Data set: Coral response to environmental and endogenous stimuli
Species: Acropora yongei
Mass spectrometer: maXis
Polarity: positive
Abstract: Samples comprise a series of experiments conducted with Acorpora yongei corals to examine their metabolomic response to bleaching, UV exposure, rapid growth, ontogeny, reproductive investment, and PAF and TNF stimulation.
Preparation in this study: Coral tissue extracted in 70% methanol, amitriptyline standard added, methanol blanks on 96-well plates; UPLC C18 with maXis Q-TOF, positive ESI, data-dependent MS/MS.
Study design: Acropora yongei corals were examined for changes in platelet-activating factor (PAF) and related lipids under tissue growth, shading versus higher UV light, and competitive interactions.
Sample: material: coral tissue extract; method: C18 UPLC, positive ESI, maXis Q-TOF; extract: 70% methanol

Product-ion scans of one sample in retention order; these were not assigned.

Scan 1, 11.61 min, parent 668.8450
158.9669 23
200.9562 12
226.9533 100
237.1062 13
294.9403 20
362.9308 43
364.9294 13
364.9941 11
406.9633 11
430.9175 40
498.9048 26
566.8879 23
583.8725 14
602.8530 13
604.5156 11
627.5228 11
634.4165 12
634.8823 12

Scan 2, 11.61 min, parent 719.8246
158.9645 19
226.9562 100
227.9607 17
239.9617 20
242.9339 24
243.9399 28
244.9601 21
273.1868 18
294.9401 20
311.9271 27
351.1549 19
362.9359 56
388.8578 19
401.9404 32
430.9239 40
469.9137 18
469.9525 18
655.4612 17

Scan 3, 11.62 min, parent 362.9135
90.9746 24
149.1180 10
158.9649 100
159.9700 10
176.9719 13
179.1389 13
212.0502 11
226.9502 33
227.9516 11
230.0577 26
231.0655 9
232.0563 11
240.0557 10
241.0488 10
242.0553 10
267.1563 15
306.2117 8
344.1949 11

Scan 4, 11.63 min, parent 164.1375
71.0171 5
94.0638 6
106.0606 5
107.0775 4
120.0812 14
121.0884 8
134.0958 62
135.1044 100
136.1071 5
136.9767 4
147.1029 4
148.1073 6
149.1198 15
149.1496 6
150.1234 5
164.1413 11

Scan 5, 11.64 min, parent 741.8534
106.9519 17
200.9512 45
211.0545 17
226.9493 100
265.9658 45
268.9647 21
294.9539 17
310.9312 22
333.9452 29
336.9289 49
362.9257 31
422.8835 16
430.9214 33
469.9494 20
510.3398 16
540.9205 19
670.5892 22
672.6522 17

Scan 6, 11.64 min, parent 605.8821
111.0806 15
129.9860 32
158.9604 22
172.1210 12
197.9714 25
200.9517 100
219.1421 12
226.9490 44
228.1747 13
245.0707 15
265.9653 68
266.9807 13
333.9488 13
336.9254 33
401.9537 13
446.8904 12
584.8521 13
601.1743 21

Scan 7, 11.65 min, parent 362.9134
90.9815 11
91.9786 14
148.1197 9
158.9633 100
159.9662 10
161.0201 13
171.1706 15
213.0409 12
226.9542 17
227.9596 17
230.0608 37
232.0603 30
240.0547 35
241.0529 13
242.0468 8
359.4061 9
361.1664 17
361.2496 9

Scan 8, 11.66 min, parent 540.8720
129.9858 44
131.9954 16
135.0030 18
158.9614 15
197.9674 15
200.9510 100
200.9816 20
226.9473 48
227.9505 16
240.9674 13
264.2476 15
265.9582 15
292.1587 16
302.1621 20
380.1888 18
398.3398 17
522.5104 13
538.5861 19

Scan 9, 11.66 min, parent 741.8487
200.9543 44
216.9217 12
226.9518 100
227.9558 15
228.9574 12
242.9263 14
243.9361 13
265.9550 55
269.9721 12
287.0413 12
336.9247 19
385.2462 13
404.9072 22
430.9054 15
439.2628 14
482.8815 13
718.8458 14
739.5928 15

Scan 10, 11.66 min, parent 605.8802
129.9864 39
158.9640 40
177.0844 14
193.1206 16
198.9525 18
200.9521 100
226.9527 57
235.1640 16
239.9644 14
265.7054 14
265.9641 54
267.0144 15
267.9583 19
268.9775 17
328.8885 17
362.9321 15
371.8763 17
603.4880 14

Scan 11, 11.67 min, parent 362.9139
90.9732 13
107.0868 14
158.9635 100
160.0490 12
212.0395 14
226.9484 53
227.9471 15
228.9518 8
230.0571 35
232.0608 17
240.0525 41
241.0596 16
315.1853 15
338.1081 11
344.2211 14
346.2252 17
359.0433 10
361.2451 7

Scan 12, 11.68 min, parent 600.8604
154.0413 16
158.9612 39
200.9514 12
226.9501 100
227.9488 11
228.9608 15
233.1475 21
242.9180 27
292.8967 15
294.9327 12
352.8892 13
362.9213 24
394.0845 12
430.8997 24
432.9076 13
533.4844 11
598.3708 11
598.5996 14

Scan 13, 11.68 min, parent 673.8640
197.0004 15
198.9830 17
199.9752 15
200.9507 38
226.9493 100
230.0582 18
232.0973 19
242.9230 27
243.9356 15
265.9608 68
295.9633 17
304.1054 15
336.9253 40
366.9069 14
420.8928 15
451.3567 15
603.5129 15
608.5297 16

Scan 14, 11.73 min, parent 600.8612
90.9755 13
151.0941 13
158.9582 12
159.9762 22
200.9540 13
226.9493 100
227.9514 11
262.2423 14
294.9292 22
298.9257 13
328.9208 15
362.9243 39
430.9099 51
466.8358 14
498.9014 32
501.2853 12
570.8705 12
585.4585 15

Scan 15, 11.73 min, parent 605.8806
129.9859 19
158.9638 62
181.0817 16
191.1013 18
197.9713 19
200.9513 80
226.9484 100
242.0528 17
262.1843 18
265.9603 75
266.9719 17
311.9224 15
336.8472 15
336.9186 35
379.9015 16
602.8685 21
603.3713 16
603.4628 19

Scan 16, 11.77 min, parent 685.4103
148.0010 52
150.1221 53
158.9599 63
200.9485 63
216.9246 51
218.9223 51
226.9477 90
286.9771 64
298.9258 49
347.0002 51
387.0803 56
396.8753 72
430.9079 100
442.9007 65
446.8932 50
544.8576 57
626.6265 55
683.6492 57

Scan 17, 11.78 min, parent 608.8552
200.9516 58
226.9472 48
253.1694 20
265.9617 100
294.9470 20
334.9506 19
336.9255 81
401.9265 42
402.3416 31
402.9286 20
404.9084 25
443.3368 24
482.4004 26
498.9068 25
511.4152 26
563.4614 19
564.4534 18
591.4738 21

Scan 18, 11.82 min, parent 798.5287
106.0677 10
136.1106 100
137.1141 16
158.9664 13
184.0744 9
200.9529 8
226.9536 18
227.9542 9
283.0189 16
352.9004 14
430.9109 19
459.8865 12
489.9030 8
498.8879 8
619.5712 8
634.8668 9
685.4384 9
686.4435 11

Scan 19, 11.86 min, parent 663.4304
200.9549 25
218.9231 19
226.9512 21
330.0239 19
404.9179 21
420.8810 32
421.8987 19
439.1986 19
495.2698 41
496.2742 19
499.9158 18
551.3306 77
552.3297 37
553.1458 18
596.5157 22
607.3919 100
608.3829 44
661.4135 23

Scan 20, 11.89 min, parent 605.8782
129.9875 17
158.9610 36
174.9407 18
197.9726 25
200.9505 69
216.9219 17
223.0259 14
226.9497 100
228.9524 17
239.9554 14
264.9374 15
265.9657 66
268.9482 18
269.9364 28
310.9255 16
398.2647 17
403.3047 16
561.2716 18

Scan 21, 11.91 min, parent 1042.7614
158.9597 29
226.9525 100
227.9583 18
265.9638 21
362.9256 71
430.9218 92
431.9143 18
498.9048 92
560.5147 19
566.8896 65
567.8785 30
568.2228 18
634.8762 63
635.8862 19
702.8661 66
770.8622 43
838.8390 34
1008.2732 21

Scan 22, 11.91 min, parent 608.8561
129.9919 8
135.0040 20
158.9629 9
200.9510 100
203.1018 9
226.9543 28
235.1230 10
244.9305 11
265.9634 12
267.0489 9
268.9418 10
270.9855 12
336.9325 14
339.1624 11
362.9245 9
456.9594 9
466.8611 8
606.5291 9

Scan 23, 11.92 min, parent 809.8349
50.0500 9
135.1044 16
150.1275 100
158.9646 36
226.9514 48
242.9261 10
243.0559 9
265.9638 37
315.1600 9
336.9258 14
362.9270 17
373.1543 10
401.9419 15
404.9058 11
427.9076 10
430.9236 15
469.9204 20
638.8813 10

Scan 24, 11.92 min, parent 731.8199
158.9647 18
194.1911 18
197.0777 21
217.1198 19
226.9512 100
242.9225 18
247.8262 28
268.9548 23
294.9296 24
310.9170 17
353.1057 18
362.9301 30
393.3123 18
430.9371 33
567.9050 17
596.8780 22
686.4387 23
729.5441 18

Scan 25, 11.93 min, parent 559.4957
132.9928 29
139.0387 33
158.9626 28
200.9633 22
216.9260 22
218.9211 30
226.9538 100
227.9522 51
230.9245 26
265.9735 20
290.9171 26
298.9056 29
352.8925 21
362.2857 22
362.9300 40
433.2471 20
493.3584 20
525.3386 37

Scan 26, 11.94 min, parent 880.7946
217.1050 22
226.9520 100
265.9617 28
362.9300 39
413.2922 22
430.9156 32
469.9579 20
527.3841 21
542.3145 20
563.8384 19
566.9014 22
608.8728 23
611.9276 20
674.8702 20
702.8624 25
741.8674 29
743.9366 22
744.8542 36

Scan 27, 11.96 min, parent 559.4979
107.9690 29
147.0014 31
158.9654 47
199.1336 30
216.9224 24
217.9240 29
218.9368 29
226.9510 100
229.0201 26
276.9311 32
289.1445 27
355.9234 24
357.1476 29
366.8972 29
405.3401 23
491.3006 30
533.8203 37
557.4861 24

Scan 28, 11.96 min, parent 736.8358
158.9596 22
226.9520 100
227.9543 27
242.9411 16
294.9368 29
362.9301 38
363.9087 13
430.9174 40
431.9183 13
446.8986 15
448.9245 13
498.9085 42
566.8754 18
598.8632 13
609.8615 15
631.8982 18
664.4598 13
702.8553 15

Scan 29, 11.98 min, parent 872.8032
226.9516 100
226.9882 18
242.9262 20
362.9273 49
363.9306 43
430.9175 39
431.9156 26
498.9025 18
499.8989 17
566.8928 30
634.8790 19
666.8121 17
668.9237 19
686.5439 18
702.8840 24
770.8477 26
798.8688 17
801.5091 17

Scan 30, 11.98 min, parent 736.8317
158.9617 15
226.9522 100
270.9848 17
294.9304 21
310.9162 16
362.9279 65
367.1115 20
430.9111 60
431.9132 15
464.9023 18
465.8884 16
469.9352 15
498.8997 46
634.8875 27
641.1453 16
692.8314 16
714.3795 16
734.5467 17

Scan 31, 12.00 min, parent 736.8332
158.9662 32
226.9502 100
228.9548 11
242.1269 9
265.9776 12
294.9406 9
362.9199 35
395.8883 11
430.9131 42
462.8920 9
463.0676 10
465.9413 12
498.9014 25
566.8903 23
608.8785 12
634.8707 11
676.8643 11
702.8529 15

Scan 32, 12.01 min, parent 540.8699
123.0409 15
129.9875 43
130.9888 28
134.9993 13
179.0653 14
181.0816 18
184.9774 11
200.9522 100
226.9506 30
242.9265 23
243.9511 15
265.9646 18
279.0822 15
283.2702 14
336.9199 13
339.1226 12
457.3765 17
539.3059 12

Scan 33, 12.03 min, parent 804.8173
158.9631 49
193.0467 17
200.9682 18
215.1033 17
226.9514 100
229.9570 16
230.9237 14
349.1254 15
362.9230 22
430.9168 45
499.2534 17
537.9141 15
634.8744 22
636.8886 17
666.5780 15
711.8119 15
770.8537 19
802.5059 23

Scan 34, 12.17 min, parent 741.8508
200.9507 25
226.9507 100
265.9630 85
292.9393 14
294.9395 15
333.9523 18
336.9279 47
362.9259 28
378.9185 14
401.9408 24
404.9207 24
430.9064 23
457.4343 17
470.9404 19
540.8979 20
634.8561 15
650.8259 15
667.8580 17

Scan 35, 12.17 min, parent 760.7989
216.9225 16
226.9507 100
270.9767 27
294.9369 42
326.9019 16
362.9300 36
393.2795 15
401.9430 15
404.9262 15
420.8955 18
421.9101 16
430.9125 21
472.8816 15
489.0605 20
519.8772 15
540.8953 15
556.8688 18
608.8746 15

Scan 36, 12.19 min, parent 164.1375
103.0562 7
106.0618 10
118.0681 11
119.0714 15
120.0805 38
121.0897 9
122.0937 8
125.8338 9
132.0789 9
133.0767 7
134.0952 86
135.1033 100
136.1072 16
146.0961 16
148.1129 23
149.1195 37
150.1216 16
162.1230 10

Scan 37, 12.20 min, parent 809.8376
150.1259 100
158.9631 25
226.9525 39
265.9546 68
270.9736 21
272.0163 19
336.9178 48
362.9235 60
401.9352 24
402.9366 17
404.9183 29
430.9015 20
460.2759 20
472.8997 30
498.9019 18
583.8511 18
709.5541 18
795.6448 18

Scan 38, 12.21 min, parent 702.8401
158.9620 11
226.9495 100
227.9503 6
228.9514 6
265.9537 3
292.9684 2
294.9362 11
295.9435 3
296.9366 2
336.9237 2
362.9236 26
364.9323 3
430.9113 12
430.9721 2
498.9026 3
566.8834 2
570.8918 2

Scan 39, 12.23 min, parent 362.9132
90.9782 24
91.9788 12
119.0869 13
122.9752 11
148.1225 10
149.1196 12
156.9429 15
158.9636 100
159.9662 17
193.0851 14
226.9552 38
230.0561 31
232.0579 53
240.0513 14
242.0557 30
325.2183 13
346.2008 16
361.1711 15

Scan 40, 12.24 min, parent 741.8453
158.9653 35
175.9347 18
200.9525 48
200.9877 17
226.9514 100
242.9151 18
265.9614 56
333.9552 17
336.9251 55
362.9222 43
370.8723 16
401.9376 25
404.9116 26
430.9166 19
507.1321 18
588.4980 18
666.8905 18
678.8257 16

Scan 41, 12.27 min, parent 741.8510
106.9538 18
151.0731 17
158.9643 24
199.0126 15
200.9556 21
203.0987 13
226.9517 100
265.9646 49
268.9707 14
336.9272 29
362.9260 63
404.9131 25
421.8929 12
430.9154 23
446.8853 12
469.9226 15
498.9023 19
579.8945 21

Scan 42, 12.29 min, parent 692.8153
90.9782 17
200.9579 21
202.8383 17
216.9226 51
218.9221 27
226.9522 100
243.9460 20
265.9640 19
294.9413 20
298.9249 16
352.8932 29
362.9253 30
420.9134 16
446.9706 15
472.9059 16
511.9238 15
660.8538 20
689.1612 25

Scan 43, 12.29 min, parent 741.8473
158.9637 22
159.9650 19
174.9393 17
200.9521 68
226.9514 82
265.9619 62
268.9498 30
294.9537 18
334.9608 18
336.9291 100
359.2204 19
404.9149 34
434.8728 20
437.2042 16
472.8932 18
556.9066 22
573.8731 19
684.4984 16

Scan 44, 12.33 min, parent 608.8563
66.9427 12
158.9650 18
198.9551 11
200.9506 100
226.9529 87
265.9627 39
266.9620 18
270.9702 17
275.8997 12
336.9251 39
338.9359 10
339.0788 13
379.9091 14
420.2483 11
446.9117 11
447.8978 12
474.8851 10
483.9311 11

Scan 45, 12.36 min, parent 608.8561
135.0005 13
158.9653 42
200.9520 100
226.9504 30
265.9633 33
268.9614 22
270.9838 14
306.8980 14
333.1382 12
336.9277 26
339.1697 13
362.3994 15
362.9290 29
366.9104 13
378.9185 22
462.8919 14
572.3528 13
606.8575 15

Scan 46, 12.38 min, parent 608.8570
174.9361 12
200.9523 78
226.9539 67
226.9960 17
227.9565 14
242.9228 22
243.9361 17
265.9632 43
266.9528 13
267.9650 12
336.9300 100
363.1822 13
372.9641 12
401.9354 19
404.9206 35
407.0993 15
430.9174 21
472.9045 20

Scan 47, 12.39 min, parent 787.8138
158.9681 35
200.9531 26
216.9187 19
226.9535 100
242.9224 17
266.9691 16
268.9400 17
311.9372 28
312.8975 16
362.9294 25
379.9198 23
430.9166 25
446.9062 17
447.9050 39
448.9229 18
465.2267 17
522.5921 16
701.5864 16

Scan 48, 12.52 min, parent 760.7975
129.9515 16
158.9182 29
218.8577 19
226.8868 100
336.8357 39
352.7976 23
362.8280 41
401.2005 18
406.9485 16
420.7614 43
422.7711 40
430.7924 21
433.1315 18
472.7612 26
488.7372 28
676.6678 18
692.2437 18
757.2993 16

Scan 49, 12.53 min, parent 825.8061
158.9207 50
226.8868 100
244.8627 18
265.8846 20
362.8251 33
379.8189 22
404.8037 19
420.7769 33
431.7990 19
465.2586 20
556.7290 22
557.7079 21
608.7157 18
623.2946 22
624.6684 18
702.6686 37
741.6703 17
824.2911 20

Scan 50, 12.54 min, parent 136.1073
91.0371 5
93.0481 4
94.0459 4
104.0307 4
105.0337 4
105.0949 4
106.0441 31
107.0521 6
108.0599 4
115.0339 4
117.0363 4
118.0326 4
119.0488 7
119.9951 4
120.0576 70
121.0645 100
122.0675 16
134.0701 27

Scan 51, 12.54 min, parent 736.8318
158.9343 24
226.0662 17
226.9056 82
227.9070 19
243.8957 15
323.0847 14
362.8544 42
363.8615 16
381.2189 14
388.8840 17
396.8275 14
404.8353 17
423.8231 14
430.8303 100
498.8039 35
566.7769 16
604.4943 16
641.7304 14

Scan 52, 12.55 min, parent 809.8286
150.0993 32
158.0213 18
158.9299 27
200.9096 18
226.9076 100
265.9066 36
289.1244 16
294.8858 21
327.9134 17
336.8618 33
362.8562 29
391.2342 16
401.8593 23
402.8719 15
404.8313 35
447.8171 26
472.8138 19
634.7486 28

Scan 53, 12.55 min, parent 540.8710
129.9600 44
132.9619 13
134.9727 14
147.0495 13
158.9320 40
200.9118 100
201.9147 14
226.9084 49
242.8774 14
243.8994 13
265.9207 10
270.9416 14
282.2262 11
336.8562 12
340.8710 11
369.1471 15
520.4885 13
539.1992 12

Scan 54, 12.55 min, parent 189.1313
93.0385 18
120.0561 15
134.0698 100
135.0813 5
136.0312 11
144.0630 14
146.0642 16
148.0817 19
148.9669 9
149.0906 66
150.0950 20
160.0794 16
161.0803 14
173.0514 17
173.1902 10
174.0809 29
174.0856 20
175.0993 16

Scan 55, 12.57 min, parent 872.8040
129.9740 15
150.1053 13
226.9260 100
294.9009 14
362.8834 43
363.8819 12
430.8565 65
431.8624 14
499.8578 12
504.1561 12
511.5737 11
566.8159 26
634.7976 17
676.7610 13
702.7830 12
761.7285 14
770.7636 18
813.5444 11

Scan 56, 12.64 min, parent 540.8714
129.9881 13
132.9886 15
135.0020 12
142.9404 14
158.9629 19
197.9789 34
198.9647 20
200.9535 100
201.0457 13
201.9497 13
202.9549 16
226.9510 31
243.9448 15
265.9687 15
268.9719 14
383.2061 18
515.8905 14
538.6094 13

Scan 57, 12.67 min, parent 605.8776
129.9906 46
150.1266 16
158.9658 16
174.9401 16
197.9791 18
198.9579 16
200.9543 100
221.9688 15
226.9527 69
228.9522 16
230.0667 15
230.9259 15
244.9256 15
265.9706 23
336.9210 24
363.1633 17
404.9219 17
603.4291 14

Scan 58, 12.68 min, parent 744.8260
129.9898 18
226.9536 52
255.0816 19
265.9587 24
266.9744 21
270.9760 20
333.2621 18
336.9271 32
404.9198 37
406.9611 22
430.9182 31
469.9190 23
472.9024 25
537.9012 23
538.9261 31
540.8989 100
566.9047 19
652.9277 20

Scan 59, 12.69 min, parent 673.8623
129.9873 22
137.0560 12
158.9622 23
197.9790 25
200.9528 56
226.9499 100
242.9215 12
265.9635 49
268.9537 15
301.1347 12
312.9138 12
333.9637 15
336.9275 31
401.9381 13
404.9221 23
437.1961 18
469.9197 14
580.9414 13

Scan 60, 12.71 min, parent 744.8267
158.9617 50
200.9486 21
226.9505 100
265.9649 74
273.0262 18
294.9411 17
296.1466 18
336.9257 42
337.9309 20
362.9314 20
401.9467 26
404.9099 62
430.9168 39
448.9064 20
472.9070 54
540.8881 55
583.9103 17
608.8759 40
